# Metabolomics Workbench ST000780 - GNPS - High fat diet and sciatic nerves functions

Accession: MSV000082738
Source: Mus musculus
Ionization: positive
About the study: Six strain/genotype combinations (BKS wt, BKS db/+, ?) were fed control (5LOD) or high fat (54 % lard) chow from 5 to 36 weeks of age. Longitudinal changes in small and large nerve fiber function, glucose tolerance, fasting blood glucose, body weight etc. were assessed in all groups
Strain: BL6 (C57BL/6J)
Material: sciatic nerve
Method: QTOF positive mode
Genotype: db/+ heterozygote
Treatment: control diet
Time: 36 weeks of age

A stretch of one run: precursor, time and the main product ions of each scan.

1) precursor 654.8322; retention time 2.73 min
<mz_array>337.0237 393.0857 469.1160 525.1783 526.1821 581.2407 582.2437 637.3026 638.3081</mz_array>
<intensity_array>0.07 0.06 0.04 0.18 0.02 0.62 0.11 1.00 0.33</intensity_array>

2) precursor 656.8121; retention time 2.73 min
<mz_array>337.0217 338.0237 339.0300 393.0848 394.0909 395.0910 469.1118 470.1269 471.1235 525.1790 526.1816 527.1851 581.2429 582.2434 583.2492 584.2479 637.3059 638.3075 639.3094 640.3160 654.3229 656.8101</mz_array>
<intensity_array>0.03 0.02 0.01 0.03 0.02 0.02 0.01 0.02 0.02 0.03 0.06 0.08 0.09 0.11 0.44 0.02 0.23 0.03 1.00 0.09 0.03 0.06</intensity_array>

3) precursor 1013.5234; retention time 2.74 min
<mz_array>100.1095 353.2645 376.3206 377.3156 377.3451 393.0939 525.1807 581.2360 581.2598 637.3042 638.3020 654.3220 659.2996 682.3459 683.3487 683.5239 683.5557 734.0497 736.3718 736.4069 737.3771 848.4056 1013.5328</mz_array>
<intensity_array>0.04 0.17 0.04 0.04 0.01 0.01 0.04 0.12 0.03 1.00 0.12 0.16 0.02 0.01 0.06 0.03 0.01 0.02 0.10 0.71 0.02 0.02 0.07</intensity_array>

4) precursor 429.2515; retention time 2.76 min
<mz_array>85.0294 191.0192 294.2612 295.1940 313.2068 339.2073 369.2302 383.3435 411.2464 411.3456 429.2504</mz_array>
<intensity_array>0.01 0.02 0.02 1.00 0.11 0.01 0.11 0.01 0.01 0.04 0.97</intensity_array>

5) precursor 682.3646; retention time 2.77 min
<mz_array>239.2480 295.1956 313.2787 332.2881 333.2935 335.3057 337.0161 349.3182 350.2592 350.7610 351.1709 351.2592 351.7615 352.2508 352.2739 387.2447 389.2408 515.8886 516.3990 516.9027 516.9301 517.3900 517.4156 525.1863 581.2366 581.2637 637.3040 682.3634</mz_array>
<intensity_array>0.02 0.01 0.02 0.01 0.02 0.02 0.01 0.02 0.04 0.08 0.02 0.08 0.03 0.02 0.02 0.03 0.02 0.02 0.07 0.10 0.01 0.02 0.02 0.01 0.07 0.02 0.21 1.00</intensity_array>

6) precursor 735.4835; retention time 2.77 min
<mz_array>295.1949 313.2040 369.2323 387.2406 387.2788 405.0581 405.1791 405.2076 461.2789 461.3080 588.4055 607.4625 607.4875 625.4695 662.4216 699.5049 735.4813</mz_array>
<intensity_array>0.25 0.04 0.17 0.11 0.01 0.01 0.01 0.09 0.03 0.01 0.01 0.17 0.03 0.29 0.04 0.36 1.00</intensity_array>

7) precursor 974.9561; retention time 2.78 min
<mz_array>104.1061 337.2924 338.2765 525.1863 525.2106 581.2420 581.2744 637.3016 639.3256 643.3126 643.4808 644.3127 644.3288 654.3140 654.3414 654.3671 659.2780 662.3230 974.9652</mz_array>
<intensity_array>0.02 0.11 0.05 0.02 0.06 0.05 0.03 1.00 0.02 0.30 0.04 0.03 0.18 0.04 0.19 0.04 0.54 0.11 0.31</intensity_array>

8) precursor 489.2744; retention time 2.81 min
<mz_array>295.1935 296.1956 313.2043 351.2255 369.2280 429.2510 430.2558 447.2532 447.2715 489.2726</mz_array>
<intensity_array>0.72 0.02 0.06 0.01 0.10 1.00 0.02 0.01 0.02 0.03</intensity_array>

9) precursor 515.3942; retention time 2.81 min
<mz_array>57.0700 71.0838 123.1145 131.0046 223.0478 231.1426 231.1498 239.2360 295.1955 295.2175 321.2019 350.2585 353.2634 381.1858 387.2418 455.2369 461.2809 515.3973</mz_array>
<intensity_array>0.02 0.03 0.02 0.07 0.14 0.04 0.02 0.02 0.26 0.04 0.02 0.99 0.04 0.07 0.25 0.07 0.01 1.00</intensity_array>

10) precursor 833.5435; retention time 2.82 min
<mz_array>57.0758 161.1306 195.0352 356.0782 503.1097 503.2692 563.2764 668.4068 668.9055 701.4307 743.3466 797.4695 817.3644 817.3947 818.3896 833.5383</mz_array>
<intensity_array>0.02 0.04 0.32 0.05 0.10 0.29 0.03 1.00 0.07 0.02 0.13 0.14 0.14 0.06 0.10 0.20</intensity_array>

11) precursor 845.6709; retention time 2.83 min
<mz_array>231.1437 295.1965 349.1451 350.2561 350.7640 387.2331 409.2121 409.2333 515.2934 515.3954 515.9041 651.4140 660.6064 680.5336 721.4864 773.4299 783.4910 845.6808</mz_array>
<intensity_array>0.02 0.02 0.02 0.52 0.03 0.02 0.01 0.02 0.02 1.00 0.04 0.01 0.02 0.24 0.16 0.02 0.01 0.03</intensity_array>

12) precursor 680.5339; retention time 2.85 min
<mz_array>184.0724 223.0512 231.1417 239.2356 240.2408 241.2401 257.2532 258.2519 295.1956 313.2735 314.2769 315.2788 331.2827 332.2881 333.2915 348.3100 349.1646 349.3140 350.2581 350.3178 369.2321 387.2391 461.2651 495.4002 515.3975 515.9055 663.4213 680.5367</mz_array>
<intensity_array>0.05 0.02 0.06 0.11 0.14 0.05 0.02 0.02 0.09 0.56 0.64 0.37 0.76 1.00 0.63 0.40 0.02 0.56 0.88 0.38 0.04 0.09 0.02 0.02 0.98 0.03 0.02 0.10</intensity_array>

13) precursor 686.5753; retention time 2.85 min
<mz_array>101.0368 133.0863 157.0645 195.0379 313.1140 313.2715 353.2648 354.2718 355.2730 356.2756 357.2724 369.1816 412.3051 413.3049 431.0808 545.3765 551.5040 552.5091 557.2065 557.3388 586.1710 613.2733 626.4481 651.5381 669.3293 669.5094 669.5353 669.5644</mz_array>
<intensity_array>0.03 0.03 0.09 0.05 0.02 0.18 0.52 0.80 0.73 0.41 0.05 0.08 0.03 0.77 0.02 0.04 0.21 0.03 0.03 0.03 0.03 0.08 0.02 1.00 0.75 0.03 0.15 0.11</intensity_array>

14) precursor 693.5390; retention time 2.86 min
<mz_array>195.0389 231.1399 295.1898 337.2986 350.2566 353.2622 363.0804 363.0900 363.2648 363.3079 387.2318 466.3416 515.3984 527.2520 528.4057 528.4280 578.5283 589.2726 676.3760 693.5383</mz_array>
<intensity_array>0.08 0.06 0.06 0.22 0.35 0.02 0.03 0.05 0.29 1.00 0.02 0.06 0.25 0.02 0.29 0.10 0.11 0.02 0.04 0.87</intensity_array>

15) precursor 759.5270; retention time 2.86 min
<mz_array>295.1936 313.2048 369.2304 387.2417 429.2509 447.2620 461.2686 607.4574 625.4713 699.5054 759.5257</mz_array>
<intensity_array>0.30 0.04 0.10 0.06 1.00 0.02 0.01 0.08 0.10 0.35 0.78</intensity_array>

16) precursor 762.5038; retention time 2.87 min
<mz_array>184.0718 295.1935 296.1955 297.1884 313.2074 339.2211 351.2081 369.2263 370.2392 387.2399 405.2401 429.2628 430.2551 431.2539 432.2269 534.8723 577.5156 607.4539 608.4641 625.4698 626.4470 626.4773 628.4862 699.4941 700.5088 702.5129 726.5414 762.5024</mz_array>
<intensity_array>0.02 0.15 0.02 0.01 0.02 0.02 0.01 0.06 0.02 0.03 0.01 0.02 0.02 0.03 0.61 0.01 0.01 0.05 0.06 0.01 0.01 0.05 0.01 0.05 0.18 0.03 0.01 1.00</intensity_array>

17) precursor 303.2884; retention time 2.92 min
<mz_array>57.0676 59.0618 81.0715 89.0610 105.0351 107.0685 107.0781 113.0586 138.9693 145.1054 147.1116 149.0997 165.0883 175.1379 181.0150 181.0275 182.9729 182.9864 199.0199 243.0125 243.0859 268.1941 268.2288 285.3069 286.2744 303.2850</mz_array>
<intensity_array>0.08 0.29 0.03 0.48 0.07 0.50 0.13 0.15 0.64 0.13 0.04 0.17 0.05 0.14 0.69 0.10 0.05 0.17 0.35 0.06 0.68 0.12 0.29 0.18 0.12 1.00</intensity_array>

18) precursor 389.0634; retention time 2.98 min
<mz_array>116.9678 134.9785 152.9885 195.0356 329.0065 371.0522 389.0652</mz_array>
<intensity_array>0.30 0.04 0.02 1.00 0.02 0.22 0.05</intensity_array>

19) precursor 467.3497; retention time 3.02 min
<mz_array>155.0101 294.3152 295.3188 312.3252 313.3301 392.3027 393.2981 424.2874 449.0247 449.3210 465.8423</mz_array>
<intensity_array>0.04 0.16 1.00 0.07 0.43 0.02 0.09 0.03 0.01 0.46 0.03</intensity_array>

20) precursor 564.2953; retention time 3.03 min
<mz_array>136.9300 161.9615 184.0740 309.2792 384.2144 443.2251 461.2323 502.2276 502.2660 502.6820 504.2729 505.2767 522.2792 547.3060 547.3522 564.3002</mz_array>
<intensity_array>0.02 0.07 0.01 0.04 0.01 0.73 0.19 0.03 0.01 0.02 1.00 0.04 0.02 0.01 0.01 0.46</intensity_array>

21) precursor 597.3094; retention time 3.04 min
<mz_array>59.0614 60.0565 432.9719 463.2120 498.3862 537.2933 597.3091</mz_array>
<intensity_array>0.17 0.01 0.01 0.01 0.01 0.01 1.00</intensity_array>

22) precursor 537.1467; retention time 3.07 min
<mz_array>73.0447 180.9825 195.0338 213.0129 223.0638 258.9628 266.9982 281.0489 282.0516 312.9146 355.0754 371.1026 372.9455 396.8997 403.2136 412.8861 414.9463 415.0254 416.0387 416.9496 457.3462 476.2676 477.1998 477.2540 495.3401 504.1078 518.9101 537.1506</mz_array>
<intensity_array>0.02 0.03 0.06 0.04 0.03 0.02 0.02 0.11 0.02 0.02 0.07 0.12 0.06 0.02 0.26 0.02 0.03 0.02 0.06 0.04 0.02 0.02 0.03 1.00 0.02 0.02 0.02 0.07</intensity_array>

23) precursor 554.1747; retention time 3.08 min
<mz_array>73.0479 207.0321 223.0631 225.0422 265.0201 266.9997 281.0511 285.0071 297.0826 299.0604 315.0912 341.0181 355.0692 371.1005 420.1845 429.0903 445.1188 519.1367 537.1492 554.1743</mz_array>
<intensity_array>0.02 0.11 0.25 0.02 0.01 0.20 0.22 0.01 0.06 0.01 0.01 0.03 0.70 1.00 0.02 0.02 0.03 0.05 0.07 0.18</intensity_array>

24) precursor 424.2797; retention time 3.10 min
<mz_array>85.0314 89.0646 96.9940 117.0796 123.1134 133.0855 149.0223 153.0549 157.1148 166.0618 195.0364 197.1241 222.1290 237.1456 239.1452 261.1522 265.1450 265.1863 266.1524 308.2964 323.2267 383.2514 407.2637 407.2999 407.3203 407.3493 422.2638 424.2805</mz_array>
<intensity_array>0.07 0.04 0.07 0.03 0.02 0.07 0.12 0.04 0.03 0.03 0.04 0.04 0.05 0.32 0.26 0.02 0.04 0.04 0.25 0.06 0.08 0.04 0.05 0.03 0.10 0.03 0.22 1.00</intensity_array>

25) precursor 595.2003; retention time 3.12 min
<mz_array>59.0626 195.0366 239.0017 401.1909 441.1557 493.2001 510.2929 533.1865 535.2043 535.2668 535.2831 578.2656 595.2032</mz_array>
<intensity_array>0.32 0.02 0.17 0.67 0.04 0.02 0.06 0.06 0.29 0.31 0.27 0.02 1.00</intensity_array>

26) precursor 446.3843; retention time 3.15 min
<mz_array>55.0547 59.0630 60.0648 111.0434 145.1080 161.0657 165.0920 166.0909 173.1321 181.9554 205.1137 281.9319 336.1857 342.0198 380.2978 405.2331 405.3169 411.2656 411.3065 411.3300 411.3523 412.3368 428.3505 429.2989 429.3676 429.3866 430.1137 446.3842</mz_array>
<intensity_array>0.01 0.51 0.10 0.01 0.02 0.02 0.01 0.01 0.02 0.05 0.01 0.04 0.05 0.02 0.01 0.12 0.05 0.02 0.04 0.01 0.04 0.02 0.06 0.22 0.01 0.02 0.03 1.00</intensity_array>

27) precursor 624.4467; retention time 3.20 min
<mz_array>97.1002 165.0908 294.9057 399.3189 429.3857 430.3893 431.3860 504.1696 504.2739 504.3138 564.1797 564.2115 564.2283 564.2602 607.2559 607.4054 607.4250 624.4399</mz_array>
<intensity_array>0.02 0.43 0.04 0.01 0.05 0.05 1.00 0.01 0.08 0.03 0.06 0.03 0.04 0.12 0.02 0.21 0.11 1.00</intensity_array>

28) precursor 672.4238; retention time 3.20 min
<mz_array>100.1110 119.0838 133.0616 161.1305 195.0263 259.1756 411.1531 411.1746 439.2638 475.0088 518.9949 519.0098 531.0259 547.0053 547.0256 559.0390 559.0692 573.2498 573.3159 577.0750 589.1119 619.1628 637.4592 672.4175</mz_array>
<intensity_array>0.04 0.05 0.03 0.15 0.02 0.04 0.02 0.03 0.03 0.01 0.06 0.04 0.02 0.03 0.15 0.08 0.10 0.12 0.21 0.03 0.03 0.04 0.04 1.00</intensity_array>

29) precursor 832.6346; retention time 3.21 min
<mz_array>133.0855 133.0924 195.0352 265.1558 313.3120 353.2032 355.0693 427.0288 445.2660 487.2381 488.3094 595.4834 647.6007 698.4657 772.4393 772.4788 772.5091 772.5361 815.5391 815.5572 815.6028 815.6447 830.0034 832.6343</mz_array>
<intensity_array>0.01 0.01 0.03 0.01 0.02 0.01 0.03 0.01 0.01 0.01 0.02 0.01 0.05 0.01 0.06 0.02 0.02 0.01 0.01 0.01 0.12 0.01 0.01 1.00</intensity_array>

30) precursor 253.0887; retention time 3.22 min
<mz_array>59.0627 88.9366 92.9320 114.9535 116.9683 134.9794 152.9879 195.0359 253.0901</mz_array>
<intensity_array>0.40 0.02 0.01 0.02 0.68 0.06 0.02 1.00 0.08</intensity_array>

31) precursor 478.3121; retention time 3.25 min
<mz_array>59.0653 88.0783 100.1126 209.1223 331.2817 443.3337 443.3494</mz_array>
<intensity_array>0.09 0.22 0.90 0.26 0.81 1.00 0.12</intensity_array>

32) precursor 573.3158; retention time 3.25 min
<mz_array>100.1121 116.9644 119.0836 133.0725 133.0998 152.9938 161.1303 161.1412 195.0350 217.0175 288.9361 379.2843 401.9559 532.2315 556.3288 573.3177</mz_array>
<intensity_array>0.01 0.04 0.06 0.01 0.10 0.03 0.24 0.03 1.00 0.61 0.04 0.36 0.03 0.52 0.36 0.64</intensity_array>

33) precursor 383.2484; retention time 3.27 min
<mz_array>98.9791 217.0196 309.2109 322.2137 323.2258 324.2223 341.2337 383.2518</mz_array>
<intensity_array>0.01 0.01 0.01 0.01 1.00 0.03 0.12 0.21</intensity_array>

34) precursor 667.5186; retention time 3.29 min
<mz_array>195.0369 309.2115 323.2260 324.2304 327.2200 341.2365 383.2446 563.2707 605.5641 607.4960 607.5321 625.5100 626.0854 665.3514 667.5115</mz_array>
<intensity_array>0.01 0.18 0.32 0.01 0.02 0.05 0.06 0.01 0.01 0.24 0.01 0.02 0.01 0.01 1.00</intensity_array>

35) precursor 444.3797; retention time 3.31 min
<mz_array>59.0629 83.0858 100.1129 159.0053 250.1805 309.2030 309.2134 310.2139 310.2394 311.2912 323.2246 324.2296 328.2267 341.2347 342.2410 383.2443 384.2518 384.2841 409.3273 444.3792</mz_array>
<intensity_array>0.86 0.02 0.28 0.01 0.01 0.02 0.04 0.17 0.03 0.02 0.10 0.31 0.01 0.02 0.03 0.03 0.11 0.03 0.02 1.00</intensity_array>

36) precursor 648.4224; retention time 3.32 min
<mz_array>157.1201 171.1032 175.1084 185.1185 193.1217 195.0403 212.1557 217.0192 259.1549 265.2529 292.3018 307.0914 310.1396 323.2212 339.2897 339.3108 390.2772 419.2666 454.3882 507.3663 507.4064 507.4448 535.0469 570.2143 575.1995 607.4999 613.3937 648.4212</mz_array>
<intensity_array>0.01 0.02 0.02 0.02 0.02 0.03 0.01 0.01 0.16 0.01 0.01 0.03 0.03 0.08 0.11 0.02 0.07 0.01 0.01 0.01 0.15 0.01 0.01 0.01 0.02 0.06 0.01 1.00</intensity_array>

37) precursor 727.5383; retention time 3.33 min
<mz_array>309.2100 323.2245 327.2180 341.2373 383.2473 441.9893 443.0001 443.2667 607.4988 667.5159 668.5154 685.5190 727.5344</mz_array>
<intensity_array>0.17 0.11 0.02 0.01 0.10 0.02 0.02 0.22 0.12 1.00 0.04 0.02 0.13</intensity_array>

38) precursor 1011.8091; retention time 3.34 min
<mz_array>309.2094 383.2460 401.2497 443.2748 635.4969 653.5071 667.5170 668.5193 726.2580 727.2681 727.5328 951.7886 994.5163 994.5349 1011.8084</mz_array>
<intensity_array>0.06 0.02 0.01 0.02 0.04 0.04 1.00 0.03 0.02 0.01 0.13 0.08 0.01 0.03 0.81</intensity_array>

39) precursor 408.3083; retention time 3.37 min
<mz_array>81.0183 94.0272 122.0565 136.0732 137.0809 149.0219 150.0880 151.0963 164.1039 178.1206 179.1283 192.1346 195.1234 206.1142 206.1510 220.1664 221.1745 222.1827 236.1621 248.1607 249.1701 250.1772 266.1721 294.1669 295.1799 362.3022 391.2833 408.3075</mz_array>
<intensity_array>0.17 0.06 0.02 0.03 0.02 0.04 0.06 0.02 0.07 0.10 0.01 0.08 0.02 0.01 0.10 0.10 0.81 0.04 0.05 0.06 0.04 1.00 0.30 0.05 0.02 0.20 0.02 0.45</intensity_array>

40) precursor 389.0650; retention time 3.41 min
<mz_array>116.9678 134.9780 152.9893 195.0361 329.0080 371.0541 389.0635</mz_array>
<intensity_array>0.29 0.05 0.02 1.00 0.01 0.16 0.07</intensity_array>

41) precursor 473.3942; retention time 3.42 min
<mz_array>59.0621 88.0769 93.0716 116.9634 116.9728 195.0362 209.1465 237.0788 279.0933 279.1987 353.2343 353.2462 413.2642 473.3927</mz_array>
<intensity_array>0.05 0.80 0.01 0.01 0.04 0.25 0.01 0.08 0.12 0.01 0.02 0.04 0.01 1.00</intensity_array>

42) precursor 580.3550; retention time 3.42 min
<mz_array>116.9676 134.9794 152.9888 184.0705 194.8902 195.0352 580.3480</mz_array>
<intensity_array>0.11 0.03 0.03 0.01 0.02 1.00 0.19</intensity_array>

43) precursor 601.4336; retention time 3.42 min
<mz_array>59.0629 59.0705 349.2284 401.2057 413.2991 413.3167 413.3341 415.2592 421.2672 433.9445 481.2194 495.1887 499.2153 525.3673 541.2192 543.2672 557.2095 584.3603 601.4335</mz_array>
<intensity_array>0.09 0.02 0.02 0.06 0.04 0.06 0.24 0.04 0.02 0.06 0.12 0.06 0.19 0.06 0.25 0.07 0.09 0.07 1.00</intensity_array>

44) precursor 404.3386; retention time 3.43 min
<mz_array>81.0756 83.0864 95.0866 121.1015 131.0807 163.1531 164.1537 173.1338 174.1372 175.1499 176.1476 181.1615 182.1623 191.1508 194.1630 207.0318 211.1831 212.1755 228.1941 229.1958 229.2081 239.2368 244.1872 245.1932 313.2733 369.3034 369.3583 387.3110</mz_array>
<intensity_array>0.03 0.02 0.03 0.03 0.03 0.03 0.05 0.03 0.04 0.02 0.02 0.03 0.02 0.03 0.03 0.05 0.02 0.03 0.06 0.03 0.02 0.04 0.03 0.07 1.00 0.11 0.02 0.19</intensity_array>

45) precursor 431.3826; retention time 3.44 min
<mz_array>59.0629 83.0884 116.9687 129.0572 134.9777 138.1256 161.0391 175.1451 195.0350 209.1809 228.1901 237.0830 237.1221 244.1993 257.9933 312.2925 371.2322 413.3201 414.3476 431.3828</mz_array>
<intensity_array>0.03 0.03 0.25 0.01 0.02 0.02 0.05 0.03 0.70 0.02 0.03 1.00 0.01 0.05 0.01 0.02 0.04 0.04 0.02 0.17</intensity_array>

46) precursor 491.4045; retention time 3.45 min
<mz_array>59.0628 59.0702 100.1126 101.1177 195.0378 379.1669 431.2289 431.2607 433.2785 474.3575 491.4012</mz_array>
<intensity_array>0.26 0.08 0.02 0.05 0.01 0.02 0.11 0.12 0.04 0.30 1.00</intensity_array>

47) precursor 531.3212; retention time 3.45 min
<mz_array>119.0842 133.0685 159.1119 187.0297 195.0382 197.0385 205.0397 263.1351 323.2221 337.1480 397.1955 415.2813 471.2871</mz_array>
<intensity_array>1.00 0.11 0.04 0.08 0.06 0.17 0.25 0.37 0.17 0.23 0.06 0.56 0.63</intensity_array>

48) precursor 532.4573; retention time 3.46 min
<mz_array>83.0841 85.0241 100.1123 112.9891 119.0867 120.0841 195.0230 195.0378 369.3339 395.1771 398.1960 452.4101 471.2881 472.3018 472.3212 473.2568 473.3081 489.2935</mz_array>
<intensity_array>0.04 0.09 1.00 0.02 0.17 0.09 0.02 0.03 0.06 0.03 0.10 0.14 0.16 0.17 0.06 0.16 0.03 0.51</intensity_array>

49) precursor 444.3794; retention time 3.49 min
<mz_array>59.0625 88.0756 100.1101 111.0917 133.0896 151.0956 311.2775 324.2331 367.2990 427.2769 427.3798 444.3800</mz_array>
<intensity_array>0.65 0.01 0.02 0.01 0.02 0.02 0.02 0.07 0.02 0.01 0.01 1.00</intensity_array>

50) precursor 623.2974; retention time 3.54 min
<mz_array>59.0624 125.0547 195.0341 237.0801 371.0560 425.2146 561.2397 561.2589 563.2091 563.2861 623.3067</mz_array>
<intensity_array>0.17 0.05 0.01 0.01 0.06 0.03 0.06 0.08 0.04 0.08 1.00</intensity_array>

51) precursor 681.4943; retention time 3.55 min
<mz_array>89.0599 133.0854 177.1090 221.1365 309.1943 333.9053 377.8055 385.3770 423.2132 453.2207 557.1997 559.2604 581.2505 584.4653 585.2759 603.0128 646.2870 672.9747 679.2870 681.4904</mz_array>
<intensity_array>0.04 0.06 0.04 0.01 0.02 0.01 0.02 0.06 0.04 0.03 0.04 0.04 0.04 0.03 0.04 0.08 0.04 0.12 0.02 1.00</intensity_array>
